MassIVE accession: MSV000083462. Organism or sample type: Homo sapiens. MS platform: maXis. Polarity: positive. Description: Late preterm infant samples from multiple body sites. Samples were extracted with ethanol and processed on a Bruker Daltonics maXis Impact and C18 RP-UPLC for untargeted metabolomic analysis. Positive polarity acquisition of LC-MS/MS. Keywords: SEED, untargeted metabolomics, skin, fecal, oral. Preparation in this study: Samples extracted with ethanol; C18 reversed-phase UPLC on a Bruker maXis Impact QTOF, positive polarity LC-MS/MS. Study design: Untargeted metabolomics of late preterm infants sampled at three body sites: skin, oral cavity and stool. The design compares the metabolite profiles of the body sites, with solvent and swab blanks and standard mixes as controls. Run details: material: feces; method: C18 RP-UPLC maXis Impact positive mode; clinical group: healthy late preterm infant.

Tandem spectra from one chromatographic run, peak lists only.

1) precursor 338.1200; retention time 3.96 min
strong (>30%): 338.1187 121.0704
medium (5-30%): 336.1939 197.0219 105.0371 109.0683 135.0845 215.0263 95.0524 291.1636

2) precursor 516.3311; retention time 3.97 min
strong (>30%): 462.2835 337.2627 133.0903 89.0641 126.0263 463.2856 102.0716
medium (5-30%): 305.1473 319.2512 159.1211

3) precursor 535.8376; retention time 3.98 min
strong (>30%): 133.0908 89.0632 148.0091 177.1195 337.1148 484.2673
medium (5-30%): 462.2823 221.1466 102.0729 144.0834

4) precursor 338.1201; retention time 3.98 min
strong (>30%): 338.1230 336.1997
medium (5-30%): 123.0837 131.0893 335.1927 157.1102 163.0787 215.1371 109.0683 116.0759

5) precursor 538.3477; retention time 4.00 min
strong (>30%): 133.0907 89.0636 337.1187 177.1183
medium (5-30%): 148.0101 484.2670 536.3152 102.0724 80.0596 73.0321

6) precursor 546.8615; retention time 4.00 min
strong (>30%): 337.1169 133.0910
medium (5-30%): 89.0636 177.1186 338.1199 233.0860 545.3088 353.2588 144.0831 124.0854

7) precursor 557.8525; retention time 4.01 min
strong (>30%): 133.0912 89.0643 177.1185 144.0826
medium (5-30%): 221.1438 102.0720 277.1066 166.0951 555.2613 134.0948

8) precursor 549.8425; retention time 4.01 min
strong (>30%): 337.1168
medium (5-30%): 338.1187 133.0910 89.0634 233.0860 177.1178 365.1509 148.0080 478.2840 460.2697

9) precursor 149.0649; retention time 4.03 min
strong (>30%): 105.0393 95.0532
medium (5-30%): 77.0417 149.0652 106.0423

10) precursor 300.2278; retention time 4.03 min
strong (>30%): 85.0319
medium (5-30%): 300.2274 241.1519 139.1163 144.1066 69.0739 111.1206 171.0706
weak (<5%): 121.1044 137.1028

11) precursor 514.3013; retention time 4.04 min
strong (>30%): 333.2333 126.0261 351.2437 209.1395 227.1521 208.0702 335.2474 462.2852
medium (5-30%): 315.2202 334.2377

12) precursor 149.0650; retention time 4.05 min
strong (>30%): 105.0394 95.0524
medium (5-30%): 77.0414 106.0404 149.0649

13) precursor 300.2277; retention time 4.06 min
strong (>30%): 85.0318
medium (5-30%): 149.0661 300.2270 241.1523 144.1068 105.0380 139.1166 111.1218 121.1069 93.0734

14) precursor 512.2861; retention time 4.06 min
strong (>30%): 126.0266 333.2333 351.2462 209.1395 335.2462 208.0699 353.2581 334.2374 199.1553 227.1521

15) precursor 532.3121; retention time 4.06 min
strong (>30%): 335.2480 126.0255 460.2663 478.2766 487.1822 353.2587 461.2704
medium (5-30%): 208.0683 403.1983 227.1517

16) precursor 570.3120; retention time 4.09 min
strong (>30%): 156.0866 384.2050 371.2702
medium (5-30%): 567.3541 353.2583 342.1907 183.0969 487.1867 157.0884 469.1739

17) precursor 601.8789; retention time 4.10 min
strong (>30%): 133.0908 89.0638 177.1185
medium (5-30%): 124.0867 144.0826 155.1030 102.0727 166.0953 134.0940 337.1148

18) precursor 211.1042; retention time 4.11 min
strong (>30%): 105.0377 149.0652
medium (5-30%): 95.0529 106.0409 77.0420
weak (<5%): 150.0683

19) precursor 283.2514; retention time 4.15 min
strong (>30%): 263.2208 281.2332
medium (5-30%): 152.1361 235.2254 283.2523 264.2269 133.1049 147.1206 105.0735 91.0586

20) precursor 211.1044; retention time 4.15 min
strong (>30%): 105.0376 149.0654
medium (5-30%): 95.0534
weak (<5%): 106.0413 77.0428 79.0577 91.0577 150.0670 93.0741 107.0908

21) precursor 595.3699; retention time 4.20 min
strong (>30%): 470.2813 595.3674 345.1928
medium (5-30%): 593.3506 471.2884 421.1628 572.2789 337.1140 570.2584 554.2651

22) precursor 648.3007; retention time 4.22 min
strong (>30%): 648.3017 337.1160 394.1909
medium (5-30%): 338.1206 156.0825 309.0963 620.3028 227.1208 395.1941 149.0657

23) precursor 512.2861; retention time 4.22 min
strong (>30%): 333.2340 126.0265 209.1402 337.2652 462.2841 351.2438 480.2965
medium (5-30%): 334.2385 476.2640 355.2764

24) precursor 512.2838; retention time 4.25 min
strong (>30%): 126.0263 337.2644 462.2841 355.2748 480.2949
medium (5-30%): 159.1224 161.1378 319.2531 208.0704 333.2331

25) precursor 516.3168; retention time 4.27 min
strong (>30%): 126.0263 337.2639 355.2752 462.2832 480.2941
medium (5-30%): 159.1228 161.1380 319.2524 208.0710 338.2679

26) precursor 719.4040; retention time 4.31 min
strong (>30%): 204.0938 126.0594
medium (5-30%): 186.0829 138.0600 168.0723 205.0972
weak (<5%): 144.0684 407.1821 462.2769 351.2292

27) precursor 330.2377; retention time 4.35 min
strong (>30%): 149.0646
medium (5-30%): 209.1247 105.0374 125.0641 150.0681 191.1133 163.1168

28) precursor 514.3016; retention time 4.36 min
strong (>30%): 355.2748 335.2486 460.2690 356.2761
medium (5-30%): 126.0261 227.1505 337.2661 478.2787 380.3082 461.2706

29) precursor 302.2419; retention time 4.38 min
strong (>30%): 85.0317
medium (5-30%): 243.1663 302.2430 144.1068
weak (<5%): 147.1220 86.0349 159.1418 149.1402 181.1291 95.0892

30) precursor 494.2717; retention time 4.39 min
strong (>30%): 126.0263 337.2637 462.2843 209.1387 208.0706 491.2150 297.2316
medium (5-30%): 333.2346 315.2406 159.1218

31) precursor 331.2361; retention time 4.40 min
strong (>30%): 149.0638
medium (5-30%): 105.0363 150.0665 209.1220
weak (<5%): 145.1052 185.1377 171.1206 295.2140 93.0727 147.1216

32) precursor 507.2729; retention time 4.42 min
strong (>30%): 313.2244 331.2346 271.2140 295.2144 229.1651
medium (5-30%): 332.2402 314.2277 297.2307 505.3110 159.1211

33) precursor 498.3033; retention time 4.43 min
strong (>30%): 261.1169
medium (5-30%): 126.0254 462.2809 337.2615 262.1196 208.0702 464.2946 463.2868 319.2496 213.1699

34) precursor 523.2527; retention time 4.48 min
strong (>30%): 425.2817 523.2523
medium (5-30%): 426.2860 443.2924 444.2928 521.3293 427.2918 169.0538
weak (<5%): 253.2014 159.1241

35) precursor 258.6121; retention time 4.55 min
strong (>30%): 105.0373 163.0811 215.0298
medium (5-30%): 197.0189 179.0070 106.0409 164.0851 160.9968
weak (<5%): 95.0528 216.0336

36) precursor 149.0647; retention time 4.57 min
strong (>30%): 105.0383 95.0525
medium (5-30%): 149.0656 77.0409 106.0425
weak (<5%): 96.0560

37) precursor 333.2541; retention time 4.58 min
strong (>30%): 149.0650
medium (5-30%): 105.0375 150.0675 209.0673 255.2202
weak (<5%): 95.0891 297.2310 173.1365 145.1060

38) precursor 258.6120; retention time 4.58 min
strong (>30%): 105.0372 163.0818 215.0296
medium (5-30%): 197.0183 179.0085 106.0410 164.0849 160.9966 95.0519
weak (<5%): 198.0235

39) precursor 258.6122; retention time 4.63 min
strong (>30%): 105.0373 215.0299 197.0188 163.0816
medium (5-30%): 179.0076 160.9967 106.0405 216.0343 95.0523
weak (<5%): 233.0413

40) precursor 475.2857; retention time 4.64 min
strong (>30%): 163.0810 239.1358
medium (5-30%): 105.0372 299.2473 281.2365 117.0953 164.0843
weak (<5%): 300.2507 282.2388 255.2199

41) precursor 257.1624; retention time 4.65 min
strong (>30%): 105.0375 162.1183 163.0811 215.0297 85.0319
medium (5-30%): 197.0193 144.1070 105.0733 179.0079 106.0410

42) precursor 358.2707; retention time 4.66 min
strong (>30%): 137.1371 358.2711 95.0892 155.1486 81.0733
medium (5-30%): 144.1069 163.0815 105.0374 138.1402 85.0322

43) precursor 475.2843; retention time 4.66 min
strong (>30%): 163.0812
medium (5-30%): 239.1356 281.2361 299.2465 105.0376 164.0847 300.2527 261.1187 117.0944 282.2382

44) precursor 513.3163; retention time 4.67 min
strong (>30%): 513.3160 299.2472 281.2360
medium (5-30%): 130.0909 144.1066 85.0317 253.2039 333.2177 255.2184 300.2509

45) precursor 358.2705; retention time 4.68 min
strong (>30%): 95.0892 137.1373 358.2701 155.1485 81.0733
medium (5-30%): 144.1062 163.0801 105.0373 138.1402 85.0324

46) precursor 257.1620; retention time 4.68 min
strong (>30%): 105.0371 162.1171 85.0319 163.0807 144.1062
medium (5-30%): 105.0743 106.0409 119.0902 215.0308 91.0571

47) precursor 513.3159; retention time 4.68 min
strong (>30%): 387.2176 513.3173 299.2474 369.2065
medium (5-30%): 388.2211 281.2369 85.0321 287.1265 333.2172 130.0909

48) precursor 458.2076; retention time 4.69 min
strong (>30%): 309.0964 327.1078 440.1965
medium (5-30%): 291.0851 299.1131 310.0995 255.0835 281.1004 458.2090 227.0891

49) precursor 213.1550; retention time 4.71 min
strong (>30%): 105.0381 149.0652
medium (5-30%): 81.0727 95.0523 79.0584 131.0893 91.0573 95.0887 107.0893 93.0734

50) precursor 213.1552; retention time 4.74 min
strong (>30%): 105.0373 149.0642
medium (5-30%): 95.0524 106.0408 77.0417 107.0880 150.0681 81.0739
weak (<5%): 79.0555 93.0730

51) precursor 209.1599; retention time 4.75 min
strong (>30%): 105.0371 149.0647
medium (5-30%): 95.0532
weak (<5%): 105.0747 133.1046 149.1017

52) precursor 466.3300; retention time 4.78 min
strong (>30%): 412.2971 337.2625 319.2525
medium (5-30%): 413.3001 158.0861 227.1496 213.1700 338.2657 209.1382 199.1538

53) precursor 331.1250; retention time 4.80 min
strong (>30%): 149.0640
medium (5-30%): 105.0377 331.1259 150.0683
weak (<5%): 123.0849

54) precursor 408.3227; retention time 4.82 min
strong (>30%): 354.2887 337.2633 319.2514 227.1497 199.1539 213.1718 209.1384 159.1202
medium (5-30%): 100.0787 133.1062

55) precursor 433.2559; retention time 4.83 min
strong (>30%): 245.1455 227.1346 125.0998 189.1176 171.1062
medium (5-30%): 97.1048 246.1489 107.0887 397.2332 415.2435

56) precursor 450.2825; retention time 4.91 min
strong (>30%): 227.1345 245.1459 125.0998 189.1184 415.2456
medium (5-30%): 171.1058 397.2342 228.1375 97.1050 416.2482

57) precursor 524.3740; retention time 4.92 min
strong (>30%): 138.0588 204.0921 186.0814 168.0705 285.2666 144.0697
medium (5-30%): 126.0591 135.1208 521.3216 139.0633

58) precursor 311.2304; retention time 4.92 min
strong (>30%): 149.0636 105.0361
medium (5-30%): 293.2157 107.0889 125.1004 149.1005 81.0726 97.1055 123.0841 163.1155

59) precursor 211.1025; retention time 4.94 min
strong (>30%): 105.0372 149.0636
medium (5-30%): 95.0533 77.0420 106.0398 79.0560 91.0567
weak (<5%): 81.0710 81.0355 105.0758

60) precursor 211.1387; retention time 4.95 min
strong (>30%): 105.0371 149.0642
medium (5-30%): 95.0528 77.0418 91.0582 106.0429
weak (<5%): 81.0735 95.0889 93.0698 150.0669

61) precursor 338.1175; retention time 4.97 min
strong (>30%): 338.1202 149.0629 105.0366 318.2505 107.0904 336.2591
medium (5-30%): 85.0292 81.0713 179.0066 247.0930

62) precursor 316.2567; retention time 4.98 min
strong (>30%): 149.0638 105.0366 85.0314
medium (5-30%): 150.0669 316.2565 144.1059 257.1812
weak (<5%): 106.0401

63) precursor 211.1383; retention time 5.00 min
strong (>30%): 105.0373 149.0634
medium (5-30%): 95.0519 81.0373 91.0564 105.0727 77.0406
weak (<5%): 67.0581 81.0707 106.0391

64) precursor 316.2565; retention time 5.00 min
strong (>30%): 149.0638 105.0367
medium (5-30%): 85.0315 150.0675 316.2589
weak (<5%): 144.1062 106.0399 257.1804

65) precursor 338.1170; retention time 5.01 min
strong (>30%): 338.1188 149.0641 107.0899 105.0344 163.0783 93.0751 135.0836 336.1994
medium (5-30%): 123.0806 95.0527

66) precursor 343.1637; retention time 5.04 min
strong (>30%): 105.0357 163.0803
medium (5-30%): 149.0622 107.0889 164.0823 133.1050 119.0876 106.0386 135.0457 67.0581

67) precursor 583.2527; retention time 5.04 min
strong (>30%): 583.2512 523.2278 463.2066
medium (5-30%): 201.1333 143.0895 581.3801 524.2300 403.1803 464.2092 581.3130

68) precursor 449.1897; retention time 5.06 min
strong (>30%): 449.1900
medium (5-30%): 333.1003 446.2550 245.1444 447.2482 227.1341 241.1487 259.1597 233.0848 203.1334

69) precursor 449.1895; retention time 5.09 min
strong (>30%): 449.1904
medium (5-30%): 333.1025 447.2518 429.3087 139.1151 447.3016 227.1344 446.2532 189.1184 245.1420

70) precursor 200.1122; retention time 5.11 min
strong (>30%): 109.0551
medium (5-30%): 200.1112 108.0475 107.0764 106.0672 185.0886 110.0589
weak (<5%): 80.0521 91.0573

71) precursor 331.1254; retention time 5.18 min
strong (>30%): 149.0632 165.0587 121.0310 105.0363
medium (5-30%): 150.0666
weak (<5%): 122.0350 166.0634 85.0312

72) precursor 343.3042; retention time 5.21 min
strong (>30%): 240.2377
medium (5-30%): 241.2418 105.0364 163.0793 183.1779

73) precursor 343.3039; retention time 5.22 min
strong (>30%): 240.2379
medium (5-30%): 105.0359 163.0793 241.2409 183.1785
weak (<5%): 95.0884

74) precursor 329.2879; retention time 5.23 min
strong (>30%): 149.0633 165.0585
medium (5-30%): 105.0365 121.0312 84.0838 130.0892 147.1163
weak (<5%): 81.0715 150.0685 95.0870

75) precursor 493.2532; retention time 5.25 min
strong (>30%): 493.2531 249.1156
medium (5-30%): 305.1450 491.2697 491.3074 125.0994 245.1443 250.1213 147.1196 159.1214

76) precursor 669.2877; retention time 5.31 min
strong (>30%): 669.2885 609.2654 549.2437
medium (5-30%): 227.1469 610.2697 489.2212 169.1039 409.1708 287.1717 550.2440

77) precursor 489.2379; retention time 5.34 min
strong (>30%): 105.0725
medium (5-30%): 249.1175 227.1319 121.0678 119.0510 106.0745 487.2713
weak (<5%): 453.2577 277.1871 83.0513

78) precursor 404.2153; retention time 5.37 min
strong (>30%): 105.0720 121.0670
medium (5-30%): 93.0734 129.0573 122.0705 85.0312 106.0768 147.0688
weak (<5%): 105.0431 111.0481

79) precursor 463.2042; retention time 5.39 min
strong (>30%): 463.2039
medium (5-30%): 347.1168 243.0884 233.0845
weak (<5%): 461.2742 255.1632 201.1699 135.1193 227.1318 126.0251

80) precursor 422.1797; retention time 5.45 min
strong (>30%): 263.0869 281.0973 309.0937
medium (5-30%): 264.0896 422.1805 291.0828 282.1041 419.2473 376.1761
weak (<5%): 310.0965

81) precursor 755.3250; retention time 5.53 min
strong (>30%): 755.3251 695.3012
medium (5-30%): 635.2777 696.3055 253.1629 575.2576 313.1849 636.2803 515.2360
weak (<5%): 195.1201

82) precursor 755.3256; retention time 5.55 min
strong (>30%): 755.3243 695.3033
medium (5-30%): 635.2783 696.3047 575.2562 253.1640 313.1830 475.1820 409.1693 636.2829

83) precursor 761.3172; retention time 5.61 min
strong (>30%): 299.1446 475.1797
medium (5-30%): 476.1848 300.1481
weak (<5%): 457.1727 379.1219 477.1816 759.4223 227.1319

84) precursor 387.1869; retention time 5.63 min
strong (>30%): 119.0508 105.0720
medium (5-30%): 113.0609 93.0710 85.0313 121.0672 120.0545 91.0562 163.0788 131.0719

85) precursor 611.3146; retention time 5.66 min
strong (>30%): 611.3151
medium (5-30%): 423.2057 437.2236
weak (<5%): 211.0984 424.2130 227.1322 609.3365 197.0812 438.2277 213.1173

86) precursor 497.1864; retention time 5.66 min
strong (>30%): 497.1868
medium (5-30%): 381.1021 233.0813
weak (<5%): 261.1122 382.1023 234.0837 157.0874 194.1200 495.3008 495.2637

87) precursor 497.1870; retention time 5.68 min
strong (>30%): 497.1866 381.1003
medium (5-30%): 233.0826 382.1022
weak (<5%): 234.0861 261.1133 495.2987 305.1016 95.0872 149.0635

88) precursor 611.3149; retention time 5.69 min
strong (>30%): 611.3159
medium (5-30%): 423.2054 609.3323 437.2205 365.1444 211.0985 608.3253 227.1294 109.1057 271.2086

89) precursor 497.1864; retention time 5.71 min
strong (>30%): 497.1865 233.0817
medium (5-30%): 381.1005 277.0726 382.1026
weak (<5%): 129.0549 234.0846 261.1142 278.0782 375.1431

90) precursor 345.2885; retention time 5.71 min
strong (>30%): 85.0305 105.0352
medium (5-30%): 163.0775 144.1040 285.2119 345.2879 229.1478 183.1766 147.1202 149.0624

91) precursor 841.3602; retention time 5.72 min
strong (>30%): 841.3610 781.3386
medium (5-30%): 782.3419 721.3128 339.2018 279.1803 661.2911 722.3207
weak (<5%): 783.3473 601.2690

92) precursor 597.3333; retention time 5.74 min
strong (>30%): 597.3341
medium (5-30%): 409.2263 595.3527 437.2212 227.1307 211.0973
weak (<5%): 387.2449 189.1142 410.2290 438.2258

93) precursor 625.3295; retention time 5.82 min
strong (>30%): 625.3292 622.0380
medium (5-30%): 437.2215 623.0416 540.0134 211.0967 438.2238
weak (<5%): 227.1312 477.9977 558.0248

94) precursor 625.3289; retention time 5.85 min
strong (>30%): 625.3287 622.0386
medium (5-30%): 437.2210 623.0415 540.0148 211.0970 438.2242
weak (<5%): 477.9946 227.1297 558.0272

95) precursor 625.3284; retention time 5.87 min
strong (>30%): 622.0374
medium (5-30%): 625.3289 623.0419 540.0142 437.2208
weak (<5%): 558.0220 477.9948

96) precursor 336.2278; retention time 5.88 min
strong (>30%): 336.2265 149.0611 105.0364 294.2502 89.0252
medium (5-30%): 135.1172 150.0656 197.0129 107.0863 121.1052

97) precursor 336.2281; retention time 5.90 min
strong (>30%): 336.2268 105.0363 150.0640 215.0259 149.0620 151.0667 107.0844
medium (5-30%): 294.2474 259.1720

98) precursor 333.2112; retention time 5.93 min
strong (>30%): 149.0613 105.0349
medium (5-30%): 333.2105 247.0897 150.0645 215.0248 229.0767 294.2482 106.0390
weak (<5%): 95.0872

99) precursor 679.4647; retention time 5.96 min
strong (>30%): 679.4677 367.2140 365.1404 337.1093
medium (5-30%): 366.1430 335.2234 368.2156 677.4483 365.2338 338.1124

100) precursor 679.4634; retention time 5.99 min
strong (>30%): 365.1394 337.1083 679.4659
medium (5-30%): 366.1428 367.2138 338.1124 365.1967 365.2350 677.4468 368.2161

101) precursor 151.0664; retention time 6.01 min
strong (>30%): 105.0363 95.0505
medium (5-30%): 77.0403 149.0612 106.0394
weak (<5%): 96.0540

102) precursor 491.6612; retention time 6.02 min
strong (>30%): 334.1000 149.0612 105.0348
medium (5-30%): 475.1110 335.1024 371.0844 215.0245 389.0945 285.0671 476.1147

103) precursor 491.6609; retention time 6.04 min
strong (>30%): 334.0999 149.0612 105.0348
medium (5-30%): 475.1116 371.0840 215.0246 335.1025 285.0674 389.0946 476.1148

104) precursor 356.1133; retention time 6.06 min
strong (>30%): 149.0614 105.0349
medium (5-30%): 119.0509 215.0253 197.0137
weak (<5%): 150.0648 311.0835 179.0031

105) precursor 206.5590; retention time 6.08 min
strong (>30%): 105.0349 197.0138 179.0033
medium (5-30%): 160.9931 95.0514 117.0023 150.9878 77.0410 106.0389

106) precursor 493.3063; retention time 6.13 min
strong (>30%): 334.1000 149.0605 184.0753 105.0347 475.1145
medium (5-30%): 491.3026 373.2313 104.1084 285.0666 371.0859

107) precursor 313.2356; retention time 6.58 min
strong (>30%): 149.0598 105.0337
medium (5-30%): 313.2350 150.0623
weak (<5%): 125.0605

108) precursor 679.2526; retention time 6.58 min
strong (>30%): 337.1050 365.1362
medium (5-30%): 338.1082 366.1406
weak (<5%): 335.1909 337.2345 335.2191

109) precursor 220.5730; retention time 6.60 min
strong (>30%): 105.0347 215.0231 197.0123 179.0012
medium (5-30%): 150.9851 95.0491 160.9915 168.9936 77.0398 216.0246

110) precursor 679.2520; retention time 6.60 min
strong (>30%): 337.1046 365.1360
medium (5-30%): 338.1080 366.1399

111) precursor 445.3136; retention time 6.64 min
strong (>30%): 445.3133
medium (5-30%): 443.3016 163.0744
weak (<5%): 95.0857 121.0642 419.1834 121.1017 107.0863 107.0524 215.0216

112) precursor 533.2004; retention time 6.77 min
strong (>30%): 163.0751 105.0334 503.1370 362.1275 399.1105
medium (5-30%): 301.1087 521.1472 504.1405 215.0217 381.1008

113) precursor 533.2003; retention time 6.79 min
strong (>30%): 163.0747 105.0333 503.1365 362.1270 399.1101
medium (5-30%): 301.1084 504.1390 521.1460 149.0596 215.0219

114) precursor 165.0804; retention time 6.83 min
strong (>30%): 105.0349 95.0491
medium (5-30%): 77.0393 106.0377
weak (<5%): 96.0531

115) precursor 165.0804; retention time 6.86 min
strong (>30%): 105.0346 95.0491
medium (5-30%): 77.0390 106.0379

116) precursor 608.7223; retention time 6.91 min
strong (>30%): 605.4316 606.4359
medium (5-30%): 133.0883 177.1147 89.0611 247.2095 451.2345 407.2105 121.0666 124.0829

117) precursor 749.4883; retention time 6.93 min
strong (>30%): 749.4774
medium (5-30%): 133.0907 177.1185 247.2150 291.2420 89.0635 746.4688 746.9745
weak (<5%): 121.0695 144.0829

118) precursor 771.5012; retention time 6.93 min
strong (>30%): 771.4916
medium (5-30%): 133.0907 177.1187 247.2149 291.2417 89.0631 768.9918 768.4824
weak (<5%): 144.0822 166.0965
